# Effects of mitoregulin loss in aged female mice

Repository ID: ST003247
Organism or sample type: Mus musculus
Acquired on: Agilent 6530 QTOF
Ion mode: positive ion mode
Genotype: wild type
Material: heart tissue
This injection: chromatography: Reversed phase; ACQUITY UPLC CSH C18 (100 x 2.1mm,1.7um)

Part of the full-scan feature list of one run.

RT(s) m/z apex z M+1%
35 168.119 1.8e3 - -
42 613.270 2.1e3 - -
44 521.335 2.3e4 1 29
44 268.103 6.2e3 - -
44 804.513 3.4e3 1 51
44 400.157 1.7e3 - -
44 337.218 1.1e4 2 41
44 413.259 7.8e3 - -
44 257.520 7.4e3 - -
44 244.687 4.7e3 - -
44 150.111 4.4e3 - -
44 199.157 3.9e3 2 27
44 215.150 3.3e3 2 26
44 602.435 3.0e3 - -
44 616.428 2.3e3 1 41
44 477.306 2.0e3 1 38
45 293.192 1.8e4 2 38
45 242.176 1.4e4 3 43
45 271.527 9.4e3 3 46
45 249.155 9.3e3 - -
45 258.109 6.4e3 - -
45 455.347 4.1e3 1 36
45 228.179 4.1e3 2 29
45 287.211 3.3e3 2 32
45 207.131 3.3e3 - -
45 357.214 2.7e3 - -
45 558.408 2.3e3 - -
45 262.164 2.3e3 - -
45 573.410 1.8e3 - -
45 116.070 1.8e3 - -
45 103.038 1.7e3 - -
46 206.174 1.3e4 - -
46 812.563 1.3e4 1 47
46 114.066 1.3e4 - -
46 285.128 9.4e3 - -
46 340.747 7.9e3 2 42
46 387.228 6.2e3 2 46
46 218.137 5.4e3 - -
46 241.154 5.0e3 - -
46 369.768 4.6e3 2 63
46 345.235 4.0e3 - -
46 428.801 3.8e3 2 58
46 137.050 3.7e3 - -
46 290.194 3.1e3 - -
46 319.542 2.5e3 3 57
46 307.044 2.3e3 - -
46 680.484 2.1e3 - -
46 250.692 2.0e3 - -
46 365.209 1.9e3 - -
46 120.094 1.7e3 - -
46 158.153 2.2e4 1 12
46 136.049 1.1e4 - -
46 304.866 9.6e3 3 61
46 673.427 8.8e3 1 40
46 184.094 8.6e3 - -
46 146.117 7.3e3 - -
46 490.265 6.1e3 1 33
46 147.077 4.4e3 - -
46 176.127 4.2e3 - -
46 140.068 3.7e3 - -
46 102.092 3.2e3 - -
46 217.105 2.8e3 - -
46 391.253 2.6e3 - -
46 251.137 2.1e3 - -
46 334.765 2.0e3 2 54
46 130.050 2.0e3 - -
47 478.807 1.3e4 2 64
47 499.371 6.3e3 1 34
47 232.156 5.4e3 - -
47 773.443 5.3e3 - -
47 233.079 4.9e3 - -
47 523.319 3.6e3 - -
47 172.031 3.2e3 - -
47 384.179 2.9e3 - -
47 166.087 2.9e3 - -
47 144.101 2.7e3 - -
47 207.174 2.1e3 - -
47 446.237 1.9e3 - -
47 296.067 1.8e3 - -
48 200.068 1.3e4 - -
48 267.115 9.2e3 - -
48 156.042 8.5e3 - -
48 152.022 6.3e3 - -
48 354.169 5.8e3 - -
48 667.358 5.1e3 - -
48 806.494 4.4e3 1 51
48 956.604 3.1e3 - -
48 274.197 2.4e3 - -
48 286.718 2.1e3 - -
48 528.222 2.1e3 - -
48 762.471 1.7e3 - -
48 687.442 1.6e3 - -
49 434.781 2.4e4 2 52
49 106.086 1.3e4 - -
49 528.818 8.1e3 - -
49 868.553 7.4e3 1 51
49 306.215 7.0e3 - -
49 511.406 6.7e3 1 35
49 394.236 6.4e3 2 44
49 787.459 6.2e3 1 49
49 391.780 6.2e3 - -
49 338.200 5.3e3 1 27
49 260.187 3.6e3 - -
49 292.245 3.0e3 - -
49 950.536 2.8e3 1 60
49 298.098 2.5e3 - -
49 472.255 2.3e3 - -
49 253.104 2.0e3 - -
49 681.373 1.8e3 - -
49 782.536 1.8e3 - -
49 359.085 1.8e3 - -
49 498.210 2.2e4 1 27
49 279.116 2.0e4 1 19
49 254.095 1.3e4 - -
49 337.232 1.1e4 - -
49 193.139 1.1e4 2 28
49 242.083 8.5e3 1 19
49 621.380 8.2e3 1 37
49 256.201 5.3e3 - -
49 593.321 4.9e3 1 34
49 286.195 4.7e3 - -
49 413.934 4.0e3 3 100
49 171.126 3.4e3 - -
49 270.206 3.2e3 - -
49 570.387 3.0e3 - -
49 309.872 2.7e3 - -
49 542.243 2.5e3 - -
49 774.447 2.4e3 - -
49 794.584 2.2e3 - -
49 423.244 2.1e3 - -
49 357.106 2.1e3 - -
49 256.710 2.1e3 - -
49 305.134 1.9e3 - -
49 506.805 1.9e3 - -
49 1056.620 1.8e3 - -
50 474.270 1.4e4 1 27
50 416.229 8.6e3 1 23
50 397.797 8.5e3 2 57
50 1007.689 7.0e3 1 58
50 264.204 6.6e3 2 34
50 604.297 5.5e3 - -
50 482.237 5.3e3 1 26
50 256.092 5.1e3 - -
50 321.129 4.9e3 - -
50 482.331 3.7e3 2 58
50 258.179 3.4e3 - -
50 493.258 3.4e3 - -
50 642.253 3.2e3 - -
50 184.169 3.1e3 - -
50 362.247 3.0e3 - -
50 284.183 2.5e3 - -
50 750.528 2.2e3 - -
50 171.035 2.1e3 - -
50 327.050 1.9e3 - -
50 655.429 1.8e3 - -
51 330.226 9.8e3 1 25
51 263.686 5.9e3 - -
51 376.269 4.9e3 2 51
51 310.203 4.4e3 - -
51 1095.740 3.2e3 - -
51 307.214 2.4e3 - -
51 321.895 2.2e3 - -
51 309.129 2.2e3 - -
51 283.111 2.0e3 - -
51 342.877 7.3e3 - -
51 458.293 6.7e3 2 31
51 392.245 6.2e3 - -
51 528.377 5.4e3 - -
51 448.230 5.0e3 - -
51 366.589 4.3e3 - -
51 309.538 4.2e3 - -
51 263.937 3.4e3 - -
51 1064.566 3.3e3 - -
51 447.279 3.3e3 - -
51 299.149 2.6e3 - -
51 333.163 2.4e3 - -
51 455.341 2.2e3 - -
51 572.271 1.9e3 - -
52 207.057 1.7e4 1 16
52 365.920 1.5e4 - -
52 757.448 1.4e4 1 40
52 926.595 1.3e4 1 55
52 535.824 9.8e3 2 70
52 620.397 7.0e3 2 73
52 209.060 6.4e3 - -
52 228.231 5.8e3 - -
52 125.015 4.4e3 - -
52 409.244 2.9e3 - -
52 1070.637 2.8e3 1 60
52 149.070 2.6e3 - -
52 982.586 2.3e3 - -
52 255.099 2.3e3 - -
52 402.282 2.2e3 - -
52 540.265 2.2e3 - -
53 920.525 1.5e4 1 53
53 781.389 1.2e4 1 43
53 403.931 1.1e4 3 98
53 428.229 7.8e3 - -
53 279.197 7.5e3 - -
53 337.106 7.0e3 - -
